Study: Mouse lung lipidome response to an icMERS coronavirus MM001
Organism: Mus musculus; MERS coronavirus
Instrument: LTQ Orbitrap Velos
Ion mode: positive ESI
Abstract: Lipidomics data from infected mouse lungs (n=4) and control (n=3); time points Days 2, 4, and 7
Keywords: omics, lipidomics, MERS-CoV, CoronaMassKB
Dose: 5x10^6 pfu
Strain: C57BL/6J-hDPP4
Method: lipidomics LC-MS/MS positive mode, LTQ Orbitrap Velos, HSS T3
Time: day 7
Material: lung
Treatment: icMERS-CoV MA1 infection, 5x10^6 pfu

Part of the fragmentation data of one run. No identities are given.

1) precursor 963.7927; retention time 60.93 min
Peak,Peak m/z,int
1,334.4127,8
2,337.2280,6
3,361.3632,15
4,403.7527,10
5,510.5486,6
6,578.6658,6
7,594.8312,64
8,598.6747,6
9,603.7228,31
10,604.6810,77
11,620.8907,7
12,621.7843,11
13,629.8121,9
14,638.8041,7
15,639.8232,12
16,652.3660,7
17,657.5305,6
18,685.5811,14
19,744.0177,6
20,744.7838,52
21,745.7146,100
22,791.7733,6
23,842.0845,6
24,847.2925,10
25,870.0310,7
26,879.7472,8
27,902.7579,8
28,903.7070,23
29,904.8815,7
30,928.0795,8
31,929.0121,11
32,933.2889,9
33,945.1895,38
34,946.0323,100
35,946.8770,12
36,954.6783,8

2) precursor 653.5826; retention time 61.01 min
Peak,Peak m/z,int
1,169.1943,3
2,211.2271,3
3,215.1293,5
4,229.2478,4
5,237.2512,3
6,241.2483,4
7,263.3094,4
8,265.3263,9
9,269.2907,9
10,297.3720,21
11,301.3169,4
12,307.3767,5
13,311.3004,80
14,313.3409,6
15,329.3557,5
16,355.4025,6
17,356.4349,7
18,367.4529,6
19,371.4056,18
20,379.4404,8
21,380.4151,10
22,385.3651,28
23,387.4448,18
24,389.1651,3
25,543.6435,6
26,561.6237,12
27,576.7219,8
28,579.7322,12
29,595.7515,6
30,597.6307,18
31,617.8785,3
32,623.6386,4
33,634.6754,4
34,635.6797,100
35,636.8114,11

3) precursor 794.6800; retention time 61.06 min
Peak,Peak m/z,int
1,184.0561,4
2,264.3144,31
3,265.2941,31
4,266.2665,9
5,602.7638,4
6,612.7700,15
7,613.8838,40
8,614.7499,100
9,615.7461,6
10,616.7491,15
11,630.7443,4
12,631.7605,10
13,632.7258,31

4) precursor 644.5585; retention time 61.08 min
Peak,Peak m/z,int
1,293.2205,11
2,311.2676,28
3,385.3985,8
4,387.4017,7
5,532.6267,4
6,609.6031,18
7,626.7609,24
8,627.6638,100

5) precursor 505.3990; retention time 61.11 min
Peak,Peak m/z,int
1,109.0885,6
2,151.1399,8
3,235.2753,4
4,253.1494,3
5,281.1888,5
6,283.1402,3
7,301.3067,4
8,407.3853,4
9,421.5047,3
10,447.4014,8
11,455.6759,7
12,469.5419,9
13,487.5429,100

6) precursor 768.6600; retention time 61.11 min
Peak,Peak m/z,int
1,184.0733,17
2,252.2687,13
3,253.2721,11
4,264.2689,100
5,265.2722,98
6,266.2753,26
7,282.2794,11
8,283.2826,11
9,284.2859,3
10,588.6007,5
11,589.6121,3
12,590.6145,7
13,606.6093,5

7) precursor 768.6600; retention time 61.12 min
Peak,Peak m/z,int
1,264.3191,56
2,265.3192,51
3,266.3164,10
4,575.7677,4
5,576.8019,4
6,586.7677,26
7,587.7740,100
8,588.7325,88
9,589.7271,15
10,590.7366,13
11,604.8060,7
12,605.7267,29
13,606.7090,26

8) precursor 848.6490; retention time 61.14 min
Peak,Peak m/z,int
1,184.1100,100
2,185.0873,3
3,661.7988,4
4,662.7434,5
5,663.8029,30
6,665.6090,3
7,707.7542,34
8,788.6019,4
9,789.7452,13
10,830.8451,9

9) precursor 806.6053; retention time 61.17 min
Peak,Peak m/z,int
1,184.0753,5
2,361.3475,7
3,387.3655,30
4,390.3558,4
5,392.3612,30
6,415.4064,11
7,420.4034,100
8,421.4168,3
9,446.4449,48
10,665.7208,31
11,788.7578,27

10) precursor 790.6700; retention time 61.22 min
Peak,Peak m/z,int
1,184.1301,100
2,185.1943,24
3,186.1736,11
4,605.7801,36
5,649.8204,9
6,772.9784,19

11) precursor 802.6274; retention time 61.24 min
Peak,Peak m/z,int
1,184.0824,100
2,184.9738,8
3,442.4073,4
4,640.8407,4
5,661.7319,16
6,679.7946,5
7,743.6448,5
8,759.6713,59
9,784.7574,7

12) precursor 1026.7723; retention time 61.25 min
Peak,Peak m/z,int
1,377.2122,6
2,390.4355,7
3,392.2324,7
4,402.4756,7
5,403.3210,9
6,404.4205,6
7,416.3586,7
8,418.5039,11
9,422.2681,6
10,444.2903,7
11,463.4556,5
12,574.0830,7
13,603.7510,11
14,628.7313,6
15,634.7780,6
16,745.6042,21
17,747.7162,6
18,758.6110,6
19,770.5570,17
20,787.9524,7
21,806.6195,6
22,841.6816,11
23,885.9336,7
24,898.7400,8
25,908.8254,6
26,965.5632,8
27,966.9456,19
28,967.9398,6
29,968.9771,9
30,991.1017,6
31,992.0109,10
32,994.7445,8
33,1008.0969,7
34,1008.9634,100
35,1009.8330,20
36,1010.9834,9

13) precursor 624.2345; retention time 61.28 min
Peak,Peak m/z,int
1,147.0657,3
2,149.0450,48
3,167.0555,12
4,207.0320,6
5,209.0114,4
6,221.0843,100
7,225.0429,82
8,227.0217,4
9,239.0948,49
10,281.0514,23
11,295.1033,35
12,299.0619,33
13,313.1143,5
14,355.0700,8
15,359.0287,3
16,369.1223,10

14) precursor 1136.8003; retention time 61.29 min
Peak,Peak m/z,int
1,430.4132,11
2,432.6566,25
3,462.4005,10
4,525.4292,26
5,529.3788,9
6,534.3625,43
7,550.3431,23
8,632.7942,13
9,633.9148,12
10,651.1730,22
11,672.7129,11
12,736.8242,24
13,750.0381,17
14,752.7225,13
15,768.5945,16
16,793.8989,26
17,794.9867,9
18,797.4043,17
19,808.4403,24
20,825.6122,31
21,845.2168,29
22,856.7267,15
23,870.8160,13
24,898.8293,18
25,900.6538,20
26,970.2598,28
27,978.7917,13
28,996.1855,28
29,1012.9166,22
30,1056.1526,14
31,1076.1644,10
32,1078.0985,20
33,1100.9161,29
34,1105.1707,20
35,1115.6753,18
36,1118.9186,100

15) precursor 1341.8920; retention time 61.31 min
Peak,Peak m/z,int
1,440.4497,17
2,607.5250,17
3,609.6221,12
4,616.6094,12
5,711.5228,12
6,713.4709,18
7,714.5551,62
8,715.4490,35
9,731.4500,18
10,732.5548,18
11,734.4659,12
12,739.6039,24
13,743.8491,14
14,747.0771,19
15,749.0944,19
16,790.7991,43
17,849.6654,35
18,875.8910,13
19,957.9680,27
20,1001.8146,12
21,1003.8406,11
22,1030.2463,22
23,1034.6595,14
24,1081.9410,13
25,1103.8203,15
26,1139.1849,28
27,1159.1743,17
28,1175.1991,10
29,1180.2108,12
30,1201.3120,11
31,1213.9900,33
32,1280.2588,18
33,1283.1216,26
34,1323.6866,41
35,1324.3506,100
36,1325.1196,15

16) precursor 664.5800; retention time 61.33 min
Peak,Peak m/z,int
1,270.2330,3
2,287.2201,5
3,288.3393,8
4,289.3300,3
5,341.3407,24
6,342.3561,46
7,343.3474,26
8,361.3825,4
9,362.3290,7
10,363.3106,5
11,552.4611,7
12,607.4587,8
13,608.5011,59
14,629.6490,20
15,646.7078,9
16,647.6509,100

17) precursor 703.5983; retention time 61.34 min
Peak,Peak m/z,int
1,184.1443,100
2,185.1956,3
3,364.3345,11
4,365.4426,11
5,647.6832,6
6,684.8692,3
7,685.7874,31
8,686.6597,4

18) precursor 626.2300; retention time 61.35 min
Peak,Peak m/z,int
1,149.0448,61
2,150.0437,5
3,151.0417,12
4,167.0553,14
5,207.0329,5
6,209.0117,3
7,221.0841,100
8,222.0849,31
9,223.0804,37
10,225.0427,85
11,226.0426,24
12,227.0388,32
13,239.0947,45
14,240.0954,14
15,241.0916,18
16,260.1541,3
17,262.2554,4
18,281.0510,16
19,282.0525,8
20,283.0484,13
21,295.1035,19
22,296.1047,6
23,297.1003,15
24,299.0615,26
25,300.0618,11
26,301.0591,21
27,343.0118,3
28,357.0674,6
29,371.1200,6

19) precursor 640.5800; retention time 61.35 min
Peak,Peak m/z,int
1,95.0867,14
2,106.9638,16
3,131.0849,15
4,253.9493,14
5,255.2308,17
6,262.2516,31
7,264.2675,51
8,276.2703,26
9,283.2629,100
10,284.2676,41
11,311.2941,25
12,312.2960,50
13,312.9892,14
14,313.3000,22
15,345.6800,19
16,471.1961,15
17,622.6068,38

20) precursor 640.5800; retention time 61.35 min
Peak,Peak m/z,int
1,283.2901,6
2,311.3344,3
3,313.3653,4
4,314.3476,4
5,339.3149,40
6,340.3341,76
7,341.3518,51
8,342.3198,5
9,582.6881,3
10,604.7327,6
11,605.6667,100
12,622.7244,32
13,623.6644,99

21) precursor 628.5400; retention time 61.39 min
Peak,Peak m/z,int
1,269.3368,21
2,288.3233,13
3,341.4211,100
4,343.3680,10
5,344.4027,8
6,395.4695,3
7,536.6282,5
8,554.7361,5
9,572.6451,4
10,610.7369,8
11,611.3675,8

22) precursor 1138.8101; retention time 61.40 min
Peak,Peak m/z,int
1,414.4799,6
2,472.4535,9
3,484.1317,7
4,486.3759,13
5,503.3739,10
6,504.6653,7
7,514.5199,6
8,516.3707,11
9,528.5727,12
10,532.9375,11
11,536.5688,7
12,538.4691,10
13,541.5270,5
14,555.5791,9
15,556.7756,6
16,563.7224,6
17,585.6805,15
18,590.4253,15
19,611.7788,6
20,629.8355,5
21,650.8254,8
22,750.8448,7
23,754.8849,13
24,758.4711,5
25,808.6631,13
26,898.7738,5
27,1018.8102,8
28,1041.1029,70
29,1062.0844,7
30,1077.2299,10
31,1079.3109,8
32,1080.1169,7
33,1081.2069,8
34,1095.2205,34
35,1121.1787,100
36,1122.0186,5

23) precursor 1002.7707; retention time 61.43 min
Peak,Peak m/z,int
1,295.2495,4
2,347.4055,8
3,375.4442,17
4,376.4168,19
5,397.0945,6
6,399.8559,5
7,420.3967,23
8,425.4617,7
9,442.2698,6
10,445.3817,5
11,531.5288,5
12,577.6709,4
13,599.9769,4
14,614.7218,7
15,623.7004,7
16,651.6812,5
17,685.6265,6
18,734.7671,6
19,756.9658,7
20,761.7365,8
21,762.6992,8
22,794.7639,4
23,804.7581,4
24,813.4738,5
25,819.6741,5
26,862.0986,5
27,926.5626,6
28,928.7640,5
29,943.0886,12
30,945.0942,5
31,959.1122,4
32,960.0688,8
33,967.1718,4
34,971.9153,10
35,984.9592,100
36,985.7599,18

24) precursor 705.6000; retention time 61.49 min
Peak,Peak m/z,int
1,184.0544,100
2,185.1534,8
3,186.2031,4
4,351.3096,4
5,364.4184,7
6,365.3394,6
7,392.3860,13
8,393.4325,12
9,564.7762,6
10,592.8453,5
11,645.6776,4
12,647.7310,4
13,649.6935,3
14,660.2672,3
15,687.1603,12
16,687.7956,30
17,688.7665,10

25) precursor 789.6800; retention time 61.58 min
Peak,Peak m/z,int
1,184.0934,100
2,185.0466,15
3,186.0925,4
4,771.9054,14

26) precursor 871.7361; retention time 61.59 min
Peak,Peak m/z,int
1,92.9851,4
2,105.8596,4
3,184.0732,100
4,185.0764,12
5,191.8810,4
6,220.9882,5
7,237.8658,4
8,285.3534,4
9,306.0136,5
10,342.0320,5
11,458.3011,4
12,481.6808,4
13,517.6166,4
14,635.7916,5
15,686.6102,13
16,699.9903,4
17,730.5854,12
18,841.7292,5
19,862.7999,5

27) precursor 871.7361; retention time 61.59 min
Peak,Peak m/z,int
1,492.7159,3
2,685.8485,6
3,686.7664,100
4,730.7991,7
5,786.9069,4
6,811.6832,4
7,812.7976,18
8,813.7770,12
9,828.7344,8
10,854.0385,13
11,854.9106,4
12,863.4985,4

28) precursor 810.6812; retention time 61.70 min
Peak,Peak m/z,int
1,184.0652,80
2,185.0796,6
3,628.7151,5
4,670.7076,3
5,752.7299,100
6,793.8540,18

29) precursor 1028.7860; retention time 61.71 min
Peak,Peak m/z,int
1,376.3188,21
2,390.2829,10
3,402.2211,12
4,403.3212,14
5,404.3935,22
6,418.3300,10
7,420.3127,16
8,421.4972,14
9,426.3645,14
10,445.3820,28
11,452.2794,13
12,577.7157,61
13,597.7234,11
14,602.7236,9
15,605.7364,41
16,624.3880,15
17,628.7294,8
18,648.7055,12
19,688.6520,9
20,723.5868,34
21,759.6797,13
22,788.6862,19
23,816.9078,9
24,897.3110,22
25,900.6438,11
26,931.0337,9
27,941.0247,14
28,949.0867,11
29,968.9163,16
30,994.0785,12
31,995.1581,9
32,996.8256,12
33,998.9918,9
34,1010.4685,58
35,1011.1711,100
36,1011.8003,10

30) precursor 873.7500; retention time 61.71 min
Peak,Peak m/z,int
1,687.7047,13
2,688.8269,100
3,690.7079,3
4,814.7816,21
5,815.7871,4
6,856.0437,5

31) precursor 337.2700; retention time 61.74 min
Peak,Peak m/z,int
1,83.0547,10
2,95.1057,23
3,97.1246,12
4,107.0961,13
5,111.0904,6
6,119.1290,7
7,121.1002,19
8,123.1420,16
9,125.1018,4
10,133.1389,15
11,137.1048,13
12,147.1708,14
13,151.1812,11
14,163.1908,23
15,165.1971,12
16,171.1976,3
17,189.2367,12
18,221.2705,4
19,235.2437,6
20,263.3292,100
21,279.3450,3
22,319.3940,43

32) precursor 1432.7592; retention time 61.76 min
Peak,Peak m/z,int
1,479.4438,48
2,522.6097,20
3,589.5469,43
4,617.4026,32
5,628.8390,29
6,651.2915,62
7,680.7709,39
8,718.9059,35
9,737.6416,21
10,780.5101,44
11,782.1862,77
12,788.8743,27
13,795.5165,36
14,798.1720,37
15,799.5927,20
16,802.2617,20
17,815.8226,24
18,821.3556,24
19,823.9464,32
20,827.6061,30
21,831.7515,45
22,849.6041,24
23,865.8375,42
24,866.8538,22
25,951.1069,32
26,1049.3076,24
27,1125.9532,22
28,1309.0157,24
29,1334.0641,36
30,1338.0237,44
31,1344.0560,31
32,1373.0479,27
33,1376.9961,27
34,1409.8221,21
35,1414.4152,83
36,1415.3578,100

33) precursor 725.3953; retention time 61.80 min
Peak,Peak m/z,int
1,333.4072,26
2,340.0648,24
3,351.3948,100
4,706.8788,4
5,708.3578,58

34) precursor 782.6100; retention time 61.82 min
Peak,Peak m/z,int
1,184.0781,19
2,364.3382,12
3,390.3765,7
4,391.4101,16
5,392.3604,44
6,393.3838,6
7,419.4406,6
8,420.3992,8
9,421.4170,6
10,446.3967,9
11,641.6951,100
12,723.6207,9
13,764.7218,15

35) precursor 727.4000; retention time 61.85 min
Peak,Peak m/z,int
1,211.2095,3
2,334.6974,8
3,340.1994,8
4,341.1072,9
5,342.0958,26
6,351.3492,100
7,352.4193,33
8,353.3734,54
9,369.4478,3
10,596.8857,3
11,709.0746,13
12,709.9460,16
13,710.5784,63

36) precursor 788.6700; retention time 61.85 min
Peak,Peak m/z,int
1,184.0805,100
2,185.0900,10
3,769.7872,3
4,770.8137,13

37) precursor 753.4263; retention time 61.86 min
Peak,Peak m/z,int
1,361.3433,23
2,362.3610,18
3,364.3391,72
4,365.3787,53
5,389.4363,20
6,391.4668,5
7,392.4048,100
8,393.3895,79
9,453.4321,5
10,454.4860,11
11,479.5586,5
12,480.5609,6
13,578.6840,8
14,611.8317,7
15,612.7482,99
16,628.7582,97
17,629.7383,97
18,655.8654,4
19,693.8358,6
20,694.6561,3
21,696.7726,6
22,706.3143,3
23,709.7808,8
24,710.7603,12
25,734.7146,9
26,735.8186,57
27,736.7671,6

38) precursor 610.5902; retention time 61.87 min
Peak,Peak m/z,int
1,262.3010,100
2,264.3058,98
3,355.1337,10
4,362.3784,6
5,366.4399,6
6,592.8453,3
7,593.7050,19

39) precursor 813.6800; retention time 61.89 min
Peak,Peak m/z,int
1,184.0918,100
2,795.8525,24

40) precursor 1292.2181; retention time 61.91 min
Peak,Peak m/z,int
1,433.0193,13
2,539.8124,15
3,554.4622,15
4,586.5977,14
5,615.1022,25
6,641.7347,46
7,642.5649,20
8,664.4702,15
9,681.6845,29
10,683.4834,21
11,684.5220,16
12,685.6244,20
13,694.1190,39
14,807.7853,16
15,825.0718,27
16,876.8223,15
17,891.7109,20
18,915.9938,35
19,918.0856,16
20,924.8871,14
21,929.8964,21
22,984.8939,13
23,987.9353,15
24,1038.0132,15
25,1038.9108,14
26,1089.8800,18
27,1090.4808,19
28,1114.9662,18
29,1127.1431,27
30,1169.9596,25
31,1213.7119,17
32,1232.7740,17
33,1248.1837,13
34,1254.8979,41
35,1274.3311,100
36,1275.0120,16
